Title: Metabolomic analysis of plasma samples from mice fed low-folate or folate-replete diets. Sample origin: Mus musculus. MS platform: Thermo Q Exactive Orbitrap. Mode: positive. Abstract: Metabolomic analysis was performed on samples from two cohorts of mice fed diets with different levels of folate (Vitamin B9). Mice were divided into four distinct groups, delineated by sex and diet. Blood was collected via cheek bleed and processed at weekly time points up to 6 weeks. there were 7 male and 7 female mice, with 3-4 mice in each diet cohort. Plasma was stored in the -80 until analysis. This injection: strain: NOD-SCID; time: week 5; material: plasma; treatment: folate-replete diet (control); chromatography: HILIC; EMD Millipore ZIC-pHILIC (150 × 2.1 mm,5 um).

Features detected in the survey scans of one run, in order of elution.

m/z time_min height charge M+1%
131.047 9.90 1.6e5 - -
198.076 9.90 1.5e5 - -
89.055 9.92 3.4e5 - -
199.082 9.92 2.6e5 - -
181.058 9.92 2.6e5 - -
208.191 9.92 1.4e5 - -
330.073 9.92 9.9e4 - -
373.180 9.94 6.8e5 - -
387.190 9.94 5.5e5 - -
351.198 9.94 3.5e5 - -
149.057 9.94 3.4e5 - -
365.207 9.94 2.5e5 - -
262.051 9.94 1.9e5 - -
237.911 9.94 1.6e5 - -
199.181 9.94 1.4e5 - -
205.086 9.94 1.4e5 - -
141.066 9.96 7.3e5 - -
200.103 9.96 6.6e5 - -
177.101 9.96 5.8e5 - -
212.106 9.96 4.1e5 - -
409.172 9.96 3.7e5 - -
968.471 9.96 3.2e5 - -
158.093 9.96 3.1e5 - -
853.557 9.96 3.1e5 - -
153.064 9.96 2.0e5 - -
254.080 9.96 1.9e5 - -
271.090 9.96 1.4e5 - -
118.094 9.96 1.2e5 - -
133.097 9.98 6.2e5 - -
160.074 9.98 5.2e5 - -
130.098 9.98 4.9e5 - -
142.050 9.98 2.2e5 - -
170.093 9.98 1.2e5 - -
233.915 10.00 6.3e5 - -
744.586 10.00 3.9e5 - -
239.099 10.00 1.6e5 - -
332.193 10.00 1.5e5 - -
803.587 10.02 2.1e5 - -
744.823 10.02 1.9e5 - -
246.145 10.04 3.4e5 - -
803.408 10.04 3.3e5 - -
968.581 10.04 2.4e5 - -
781.713 10.04 2.1e5 - -
219.098 10.04 1.5e5 - -
123.055 10.04 1.3e5 - -
285.119 10.06 4.7e5 - -
184.058 10.06 3.8e5 - -
676.127 10.06 2.5e5 - -
244.129 10.06 1.5e5 - -
758.719 10.06 1.5e5 - -
803.233 10.08 3.3e5 - -
98.060 10.08 2.4e5 - -
290.269 10.08 1.7e5 - -
357.122 10.08 1.6e5 - -
231.124 10.08 1.3e5 - -
134.045 10.10 4.9e5 - -
183.019 10.10 3.7e5 - -
74.096 10.10 3.1e5 - -
860.808 10.10 2.7e5 - -
178.009 10.10 1.7e5 - -
212.109 10.10 1.6e5 - -
126.074 10.10 1.1e5 - -
92.046 10.12 2.9e5 - -
893.001 10.12 2.7e5 - -
212.082 10.12 2.0e5 - -
241.155 10.12 1.9e5 - -
121.045 10.12 1.8e5 - -
809.586 10.12 1.6e5 - -
156.138 10.12 1.5e5 - -
97.991 10.12 1.3e5 - -
107.070 10.12 9.2e4 - -
803.348 10.14 2.5e5 - -
803.526 10.14 2.0e5 - -
150.027 10.14 1.9e5 - -
759.304 10.16 1.9e5 - -
98.984 10.16 1.8e5 - -
333.141 10.16 1.1e5 - -
243.109 10.18 6.9e5 - -
212.106 10.18 4.0e5 - -
173.021 10.18 3.5e5 - -
195.003 10.18 3.2e5 - -
212.175 10.18 1.6e5 - -
216.985 10.18 1.6e5 - -
80.049 10.18 8.8e4 - -
235.913 10.20 5.1e5 - -
270.101 10.20 2.0e5 - -
263.160 10.20 1.9e5 - -
803.174 10.20 1.8e5 - -
203.053 10.20 1.7e5 - -
199.181 10.20 1.4e5 - -
129.066 10.20 1.3e5 - -
311.095 10.20 1.2e5 - -
814.628 10.20 9.8e4 - -
260.070 10.22 2.4e5 - -
139.050 10.22 1.8e5 - -
205.118 10.22 1.7e5 - -
217.107 10.22 1.3e5 - -
144.928 10.22 1.3e5 - -
369.351 10.22 1.2e5 - -
759.081 10.24 2.3e5 - -
166.071 10.24 1.4e5 - -
744.491 10.26 1.5e5 - -
893.289 10.26 1.3e5 - -
303.130 10.28 1.1e5 - -
178.123 10.28 9.4e4 - -
90.091 10.30 7.3e5 - -
314.075 10.30 3.2e5 - -
683.375 10.30 2.5e5 - -
74.060 10.30 1.3e5 - -
105.954 10.30 1.3e5 - -
90.055 10.30 1.1e5 - -
744.392 10.30 1.1e5 - -
192.131 10.30 8.9e4 - -
123.040 10.32 3.7e5 - -
135.107 10.32 1.6e5 - -
182.085 10.32 1.4e5 - -
208.155 10.32 9.8e4 - -
342.064 10.32 9.2e4 - -
146.027 10.34 6.2e5 - -
216.015 10.34 2.5e5 - -
853.966 10.34 2.0e5 - -
150.034 10.34 1.8e5 - -
320.083 10.34 1.8e5 - -
237.996 10.34 1.7e5 - -
718.836 10.34 1.4e5 - -
234.025 10.34 1.4e5 - -
175.083 10.34 1.2e5 - -
189.149 10.34 1.2e5 - -
219.174 10.34 1.0e5 - -
196.040 10.36 4.0e5 - -
803.114 10.36 3.3e5 - -
527.159 10.36 2.3e5 - -
172.116 10.36 2.2e5 - -
233.150 10.36 2.2e5 - -
227.064 10.36 2.1e5 - -
125.090 10.36 1.2e5 - -
190.050 10.36 1.1e5 - -
84.285 10.36 9.1e4 - -
327.127 10.37 3.0e5 - -
188.056 10.37 2.5e5 - -
193.134 10.37 1.8e5 - -
118.094 10.37 1.1e5 - -
245.113 10.39 5.3e5 - -
319.222 10.39 4.6e5 - -
781.558 10.39 1.8e5 - -
814.627 10.39 1.3e5 - -
171.138 10.39 1.2e5 - -
164.067 10.39 1.1e5 - -
176.067 10.41 3.8e5 - -
683.474 10.41 3.7e5 - -
332.156 10.41 3.5e5 - -
759.416 10.41 2.7e5 - -
157.084 10.41 2.2e5 - -
313.176 10.41 2.0e5 - -
734.568 10.41 1.7e5 - -
157.097 10.41 1.7e5 - -
135.107 10.41 1.4e5 - -
87.399 10.41 9.5e4 - -
803.349 10.43 4.2e5 - -
803.230 10.43 3.0e5 - -
261.121 10.43 1.6e5 - -
382.877 10.43 1.5e5 - -
704.576 10.43 1.4e5 - -
352.909 10.43 1.3e5 - -
128.954 10.45 4.8e5 - -
405.199 10.45 2.9e5 - -
800.612 10.47 2.3e5 - -
262.151 10.49 3.0e5 - -
759.081 10.49 2.9e5 - -
803.408 10.49 2.7e5 - -
193.095 10.49 2.2e5 - -
758.604 10.49 1.7e5 - -
144.928 10.49 1.6e5 - -
304.899 10.51 1.5e5 - -
212.087 10.55 4.2e5 - -
276.196 10.55 4.0e5 - -
683.273 10.55 2.4e5 - -
391.960 10.55 1.9e5 - -
854.217 10.57 2.2e5 - -
252.049 10.57 2.0e5 - -
813.683 10.57 1.7e5 - -
309.165 10.59 6.8e5 - -
232.140 10.59 5.6e5 - -
231.098 10.59 1.8e5 - -
780.549 10.59 1.5e5 - -
291.155 10.61 2.1e5 - -
758.711 10.61 1.5e5 - -
284.122 10.63 4.6e5 - -
267.020 10.63 3.3e5 - -
759.304 10.63 3.2e5 - -
249.045 10.63 2.8e5 - -
243.027 10.65 1.9e5 - -
295.150 10.67 4.8e5 - -
212.974 10.71 2.5e5 - -
298.137 10.73 3.4e5 - -
262.103 10.79 7.2e5 - -
219.134 10.79 4.2e5 - -
308.091 10.81 4.8e5 - -
718.697 10.81 2.4e5 - -
739.019 10.85 3.5e5 - -
873.512 10.87 3.5e5 - -
755.716 10.89 3.3e5 - -
798.812 10.91 5.6e5 - -
223.075 10.91 2.9e5 - -
734.326 10.93 3.6e5 - -
734.808 10.93 3.3e5 - -
176.962 10.95 4.8e5 - -
142.948 10.97 5.3e5 - -
798.897 10.97 4.9e5 - -
798.416 10.99 4.2e5 - -
380.858 11.03 3.1e5 - -
755.741 11.05 5.5e5 - -
735.698 11.05 4.9e5 - -
847.042 11.05 4.8e5 - -
735.772 11.05 3.9e5 - -
798.865 11.07 6.2e5 - -
716.960 11.08 6.5e5 - -
715.139 11.08 3.2e5 - -
776.159 11.10 5.6e5 - -
796.955 11.10 3.7e5 - -
753.085 11.10 2.8e5 - -
754.571 11.14 4.8e5 - -
783.569 11.14 3.9e5 - -
753.209 11.14 2.9e5 - -
755.634 11.16 5.9e5 - -
755.525 11.20 5.2e5 - -
776.678 11.20 5.1e5 - -
797.788 11.20 4.5e5 - -
735.272 11.20 3.9e5 - -
797.157 11.22 5.0e5 - -
752.082 11.22 3.3e5 - -
347.180 11.22 2.3e5 - -
734.566 11.24 4.4e5 - -
703.573 11.24 3.8e5 - -
755.604 11.26 7.2e5 - -
755.794 11.26 5.3e5 - -
846.917 11.26 4.2e5 - -
291.155 11.26 3.5e5 - -
716.914 11.26 3.4e5 - -
775.010 11.28 5.5e5 - -
164.930 11.28 2.6e5 - -
212.105 11.28 2.5e5 - -
735.722 11.30 5.9e5 - -
798.843 11.30 4.7e5 - -
175.144 11.30 4.3e5 - -
735.356 11.30 4.1e5 - -
212.091 11.32 6.0e5 - -
735.645 11.32 5.7e5 - -
291.130 11.32 4.8e5 - -
762.591 11.32 4.1e5 - -
279.159 11.32 2.6e5 - -
755.715 11.34 5.1e5 - -
234.145 11.34 3.4e5 - -
166.098 11.34 2.3e5 - -
847.104 11.36 6.2e5 - -
752.802 11.36 3.2e5 - -
220.925 11.36 2.6e5 - -
152.047 11.36 2.0e5 - -
715.242 11.38 4.4e5 - -
847.191 11.38 4.2e5 - -
755.035 11.38 2.2e5 - -
755.173 11.40 5.1e5 - -
735.615 11.40 5.1e5 - -
405.161 11.40 2.2e5 - -
789.617 11.42 3.7e5 - -
847.072 11.44 3.4e5 - -
774.789 11.46 3.5e5 - -
822.043 11.46 2.7e5 - -
233.915 11.46 2.3e5 - -
735.314 11.48 6.1e5 - -
834.600 11.48 3.4e5 - -
822.247 11.48 2.7e5 - -
776.624 11.50 3.0e5 - -
221.150 11.52 6.3e5 - -
797.068 11.52 2.4e5 - -
775.228 11.52 1.9e5 - -
449.077 11.54 6.9e5 - -
212.106 11.54 2.0e5 - -
431.102 11.56 3.9e5 - -
452.081 11.56 2.4e5 - -
616.176 11.56 2.0e5 - -
734.516 11.58 3.4e5 - -
202.180 11.58 1.7e5 - -
776.794 11.60 5.5e5 - -
735.805 11.60 5.0e5 - -
277.103 11.62 6.2e5 - -
262.140 11.62 4.0e5 - -
755.768 11.64 3.6e5 - -
808.581 11.66 2.2e5 - -
236.073 11.66 1.5e5 - -
822.335 11.68 4.8e5 - -
735.723 11.68 4.6e5 - -
735.856 11.68 3.4e5 - -
400.244 11.70 1.4e5 - -
147.113 11.72 2.1e5 - -
847.131 11.74 2.3e5 - -
783.571 11.80 1.7e5 - -
931.778 11.82 2.3e5 - -
194.988 11.82 1.5e5 - -
126.103 11.82 1.4e5 - -
158.173 11.84 3.9e5 - -
212.104 11.86 1.8e5 - -
910.394 11.86 1.5e5 - -
673.229 11.88 4.7e5 1 45
405.199 11.90 2.3e5 - -
290.087 11.90 2.1e5 - -
140.143 11.90 2.1e5 - -
616.176 11.91 1.7e5 - -
201.984 11.93 2.8e5 - -
798.843 11.93 2.3e5 - -
138.055 11.95 4.2e5 - -
755.607 11.95 1.9e5 - -
309.165 11.97 3.1e5 - -
368.257 11.97 1.7e5 - -
735.831 11.99 2.9e5 - -
798.667 11.99 2.3e5 - -
129.102 12.01 3.2e5 - -
813.619 12.01 1.7e5 - -
147.113 12.03 7.1e5 - -
310.087 12.03 2.1e5 - -
137.106 12.03 1.5e5 - -
123.040 12.05 3.3e5 - -
235.080 12.05 2.7e5 - -
635.140 12.05 1.4e5 - -
619.165 12.07 6.2e5 - -
613.158 12.07 5.8e5 1 25
307.083 12.09 2.4e5 - -
822.247 12.11 3.8e5 - -
822.160 12.13 2.8e5 - -
202.180 12.13 1.9e5 - -
290.269 12.13 1.1e5 - -
128.954 12.15 3.8e5 - -
735.802 12.15 3.5e5 - -
83.060 12.15 2.6e5 - -
798.811 12.15 2.4e5 - -
157.084 12.15 1.6e5 - -
396.916 12.15 1.4e5 - -
796.065 12.17 1.9e5 - -
236.073 12.17 1.8e5 - -
735.880 12.19 2.1e5 - -
172.116 12.19 1.4e5 - -
175.144 12.21 3.0e5 - -
164.921 12.25 4.6e5 - -
813.682 12.25 3.3e5 1 61
155.107 12.25 2.4e5 - -
785.586 12.25 1.8e5 - -
354.026 12.25 1.7e5 - -
130.050 12.25 1.5e5 - -
806.567 12.25 1.3e5 - -
87.399 12.25 1.1e5 - -
168.069 12.27 2.1e5 - -
100.076 12.27 1.7e5 - -
168.138 12.27 1.6e5 - -
193.134 12.27 1.6e5 - -
382.836 12.27 1.5e5 - -
814.629 12.27 1.4e5 - -
135.107 12.27 1.3e5 - -
137.106 12.27 1.3e5 - -
262.888 12.29 5.0e5 - -
212.106 12.29 3.4e5 - -
278.862 12.29 1.8e5 - -
785.651 12.29 1.5e5 - -
152.047 12.31 2.3e5 - -
864.575 12.31 1.7e5 - -
176.962 12.33 3.5e5 - -
220.916 12.33 2.7e5 - -
213.094 12.33 2.6e5 - -
212.177 12.33 1.6e5 - -
194.085 12.35 3.1e5 - -
270.156 12.35 1.3e5 - -
137.983 12.37 3.4e5 - -
290.072 12.37 2.5e5 - -
214.099 12.39 3.7e5 - -
798.896 12.39 2.2e5 - -
365.207 12.39 2.0e5 - -
150.027 12.39 1.8e5 - -
813.619 12.39 1.8e5 - -
313.176 12.39 1.7e5 - -
144.066 12.39 1.2e5 - -
158.913 12.39 1.2e5 - -
257.149 12.39 1.1e5 - -
212.087 12.41 5.0e5 - -
215.094 12.41 1.9e5 - -
787.664 12.41 1.7e5 - -
212.013 12.41 1.7e5 - -
212.081 12.41 1.5e5 - -
210.061 12.45 5.8e5 - -
400.244 12.45 2.0e5 - -
189.113 12.47 1.5e5 - -
194.118 12.49 2.2e5 - -
256.030 12.51 3.1e5 - -
230.990 12.51 2.6e5 - -
853.495 12.51 2.5e5 - -
616.176 12.51 2.0e5 - -
297.056 12.51 1.9e5 - -
274.041 12.51 1.5e5 - -
177.102 12.51 1.4e5 - -
109.101 12.51 1.4e5 - -
112.087 12.53 4.1e5 - -
121.966 12.53 1.6e5 - -
